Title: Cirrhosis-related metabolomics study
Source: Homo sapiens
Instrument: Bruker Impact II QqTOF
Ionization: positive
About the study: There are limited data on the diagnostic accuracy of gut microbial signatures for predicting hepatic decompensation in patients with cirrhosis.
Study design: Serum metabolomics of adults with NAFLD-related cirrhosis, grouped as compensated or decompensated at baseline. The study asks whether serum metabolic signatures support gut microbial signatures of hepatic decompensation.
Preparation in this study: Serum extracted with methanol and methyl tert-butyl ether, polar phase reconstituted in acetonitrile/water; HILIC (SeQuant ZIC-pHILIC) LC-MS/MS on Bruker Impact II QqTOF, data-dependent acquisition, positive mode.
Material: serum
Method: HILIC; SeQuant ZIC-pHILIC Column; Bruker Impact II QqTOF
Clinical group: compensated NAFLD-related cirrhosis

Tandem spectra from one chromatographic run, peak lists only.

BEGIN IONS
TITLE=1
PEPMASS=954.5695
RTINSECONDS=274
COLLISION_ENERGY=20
496.341 999
497.344 231
498.348 51
520.340 217
522.356 292
523.357 99
524.373 399
525.378 71
END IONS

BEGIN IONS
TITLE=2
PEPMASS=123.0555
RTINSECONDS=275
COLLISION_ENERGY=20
80.050 767
123.055 999
END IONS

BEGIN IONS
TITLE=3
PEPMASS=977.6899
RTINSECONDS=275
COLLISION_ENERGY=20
480.351 120
482.327 169
482.361 171
496.340 842
497.346 191
520.339 199
522.354 279
524.372 332
544.342 107
975.679 999
END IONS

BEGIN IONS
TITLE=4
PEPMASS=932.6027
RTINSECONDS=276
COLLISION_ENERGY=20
496.342 999
497.345 302
498.348 49
520.344 33
522.358 63
523.361 18
524.372 124
525.378 48
END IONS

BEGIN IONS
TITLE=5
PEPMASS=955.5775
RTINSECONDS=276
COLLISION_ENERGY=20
496.340 999
497.345 277
498.346 65
520.339 167
521.345 64
522.355 432
523.364 122
524.371 481
525.378 97
END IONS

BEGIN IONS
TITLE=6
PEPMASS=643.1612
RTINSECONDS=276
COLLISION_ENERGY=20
89.060 296
133.086 244
643.158 999
END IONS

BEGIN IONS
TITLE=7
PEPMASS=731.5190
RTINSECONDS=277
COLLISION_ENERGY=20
73.064 192
87.081 250
89.060 999
103.076 466
133.086 569
145.122 179
147.101 382
177.112 215
191.129 253
546.358 182
END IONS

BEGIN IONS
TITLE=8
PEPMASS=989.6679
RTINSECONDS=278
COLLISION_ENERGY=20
104.107 47
184.073 50
494.323 24
496.341 999
497.345 276
498.347 33
510.359 31
599.438 126
600.445 44
987.646 27
989.657 523
END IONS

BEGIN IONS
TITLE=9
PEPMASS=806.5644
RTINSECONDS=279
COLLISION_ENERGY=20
73.064 188
87.082 205
89.060 999
101.096 238
103.076 330
115.113 207
133.086 481
145.124 194
147.102 230
177.114 251
184.071 192
191.128 256
END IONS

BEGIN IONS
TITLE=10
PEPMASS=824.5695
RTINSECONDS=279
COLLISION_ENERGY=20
89.060 999
103.075 681
133.087 675
147.101 592
177.113 367
191.126 345
496.341 346
END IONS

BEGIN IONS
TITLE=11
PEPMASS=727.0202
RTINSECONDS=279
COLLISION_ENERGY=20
87.081 240
89.060 999
103.075 854
133.086 850
147.102 289
177.113 357
191.128 380
END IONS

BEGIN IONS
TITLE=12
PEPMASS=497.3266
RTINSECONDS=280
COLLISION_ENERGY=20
86.097 28
104.107 553
105.111 30
125.000 12
184.073 999
185.076 50
258.110 16
313.274 15
478.330 42
479.333 12
END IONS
